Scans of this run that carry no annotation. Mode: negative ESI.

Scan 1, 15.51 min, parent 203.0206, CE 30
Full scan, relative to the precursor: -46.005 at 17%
129.020  85 | 130.017  199 | 157.015  355 | 158.011  999

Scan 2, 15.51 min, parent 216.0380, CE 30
69.943  62 | 85.013  34 | 86.008  112 | 87.005  44 | 143.035  43 | 171.030  116 | 197.003  22 | 198.027  20 | 199.023  59 | 216.039  999

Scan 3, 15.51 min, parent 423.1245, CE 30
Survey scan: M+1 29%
278.989  9 | 298.992  9 | 423.128  999

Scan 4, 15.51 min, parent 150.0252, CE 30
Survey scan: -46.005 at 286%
72.946  82 | 104.020  494 | 105.016  795 | 130.017  685 | 131.012  999

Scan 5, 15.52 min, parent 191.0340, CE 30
58.993  214 | 69.888  54 | 87.924  56 | 102.947  999 | 103.919  58 | 111.008  47 | 129.020  36 | 130.017  90 | 146.937  300 | 170.986  54

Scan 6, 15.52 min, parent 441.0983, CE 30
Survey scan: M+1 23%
316.987  35 | 379.100  32 | 397.108  999 | 398.108  142 | 420.990  27 | 441.100  659

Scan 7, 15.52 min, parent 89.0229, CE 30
64.105  84 | 71.461  167 | 73.042  89 | 89.023  999

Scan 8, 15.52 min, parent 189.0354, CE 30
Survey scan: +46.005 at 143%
57.997  353 | 58.993  999 | 100.951  412 | 101.950  177 | 104.020  113 | 125.002  95 | 143.864  84 | 144.942  99 | 145.939  114 | 168.991  129

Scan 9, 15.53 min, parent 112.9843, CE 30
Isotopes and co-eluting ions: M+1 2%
51.735  31 | 55.968  30 | 68.994  999 | 70.623  66 | 80.839  34 | 97.141  30 | 111.350  29 | 112.984  67

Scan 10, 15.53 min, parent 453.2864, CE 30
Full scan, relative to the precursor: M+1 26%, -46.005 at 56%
71.962  33 | 197.061  109 | 289.090  324 | 337.121  37 | 365.120  110 | 366.979  30 | 372.993  31 | 392.975  36 | 407.282  999 | 408.279  117

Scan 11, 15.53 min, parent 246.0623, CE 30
173.027  308 | 180.988  136 | 200.022  115 | 201.021  379 | 204.989  158 | 217.036  187 | 218.031  220 | 219.027  137 | 226.992  98 | 246.063  999

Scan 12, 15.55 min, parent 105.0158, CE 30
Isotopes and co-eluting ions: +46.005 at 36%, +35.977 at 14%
65.018  947 | 67.916  908 | 68.517  914 | 92.304  914 | 97.115  999

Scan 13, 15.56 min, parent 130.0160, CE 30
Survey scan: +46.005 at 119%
67.395  153 | 69.817  999 | 95.428  169 | 97.169  165 | 103.769  156

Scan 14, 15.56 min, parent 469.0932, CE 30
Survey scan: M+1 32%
305.005  28 | 381.111  999 | 382.115  116 | 408.987  24 | 425.100  403 | 426.107  56 | 428.983  22 | 469.095  566

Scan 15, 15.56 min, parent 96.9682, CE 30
62.925  24 | 78.957  999 | 79.956  58

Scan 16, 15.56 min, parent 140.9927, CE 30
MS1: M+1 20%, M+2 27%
55.977  855 | 56.981  867 | 85.141  955 | 121.103  999

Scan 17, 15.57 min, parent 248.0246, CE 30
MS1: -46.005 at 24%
103.000  224 | 173.027  135 | 174.024  842 | 175.019  503 | 184.002  120 | 201.022  154 | 202.020  999 | 203.015  631 | 218.031  452 | 219.026  358

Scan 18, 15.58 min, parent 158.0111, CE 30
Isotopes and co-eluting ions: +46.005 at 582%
87.005  31 | 92.995  33 | 97.064  31 | 102.988  56 | 113.060  26 | 114.988  109 | 129.019  76 | 130.017  970 | 131.012  999 | 158.011  211

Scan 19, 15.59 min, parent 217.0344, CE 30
86.008  72 | 87.005  66 | 143.035  14 | 144.032  54 | 171.030  49 | 172.027  139 | 197.003  7 | 199.022  19 | 200.019  29 | 217.033  999

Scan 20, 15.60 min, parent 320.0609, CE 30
131.012  371 | 174.025  999 | 175.020  912 | 188.040  611 | 189.037  403 | 276.055  310 | 288.034  340 | 301.052  439 | 302.050  787 | 303.049  244

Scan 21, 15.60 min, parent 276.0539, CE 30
129.020  56 | 130.017  658 | 131.012  999 | 144.031  325 | 145.028  448 | 232.047  267 | 233.043  145 | 234.188  113 | 258.045  83 | 276.054  68

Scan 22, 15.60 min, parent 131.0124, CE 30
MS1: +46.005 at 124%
67.983  634 | 105.438  739 | 131.012  999

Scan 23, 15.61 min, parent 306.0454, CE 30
130.016  152 | 131.012  254 | 173.027  133 | 174.022  944 | 175.019  999 | 244.029  110 | 262.039  229 | 287.039  229 | 288.034  736 | 289.033  237

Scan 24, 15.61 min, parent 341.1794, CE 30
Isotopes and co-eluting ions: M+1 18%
95.878  9 | 199.006  8 | 204.991  9 | 216.989  39 | 236.997  47 | 254.986  23 | 257.003  9 | 300.993  18 | 330.880  9 | 341.179  999

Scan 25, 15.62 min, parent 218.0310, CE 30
86.009  28 | 87.005  69 | 144.031  32 | 145.028  33 | 171.030  10 | 172.027  89 | 173.022  103 | 200.020  24 | 201.016  13 | 218.031  999

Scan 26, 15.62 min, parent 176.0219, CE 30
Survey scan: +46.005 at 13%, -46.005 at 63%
92.995  237 | 113.001  228 | 118.965  111 | 130.016  183 | 131.014  151 | 144.033  50 | 146.961  999 | 154.992  86 | 160.976  77 | 176.021  205

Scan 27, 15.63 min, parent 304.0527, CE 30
130.016  214 | 131.012  118 | 145.029  189 | 173.027  754 | 174.024  999 | 175.019  210 | 243.031  168 | 261.043  238 | 286.041  484 | 287.039  671

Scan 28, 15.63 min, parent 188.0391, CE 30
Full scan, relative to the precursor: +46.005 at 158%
57.997  532 | 58.993  337 | 63.092  187 | 72.947  232 | 92.995  200 | 99.924  247 | 100.952  999 | 123.006  203 | 144.942  439 | 166.992  285

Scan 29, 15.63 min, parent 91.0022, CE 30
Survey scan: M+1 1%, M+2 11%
54.309  459 | 63.351  462 | 71.673  999 | 74.498  420 | 76.857  454

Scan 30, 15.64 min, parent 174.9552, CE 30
118.965  96 | 130.017  35 | 146.959  999 | 154.992  80 | 160.977  84 | 174.956  99

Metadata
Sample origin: Homo sapiens
Mass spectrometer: Agilent 6545 QTOF
Extract: 80% methanol
Material: breast cancer cells
Genotype: KDM2B knockdown (shKDM2B)
Strain: MDA-MB-231
Run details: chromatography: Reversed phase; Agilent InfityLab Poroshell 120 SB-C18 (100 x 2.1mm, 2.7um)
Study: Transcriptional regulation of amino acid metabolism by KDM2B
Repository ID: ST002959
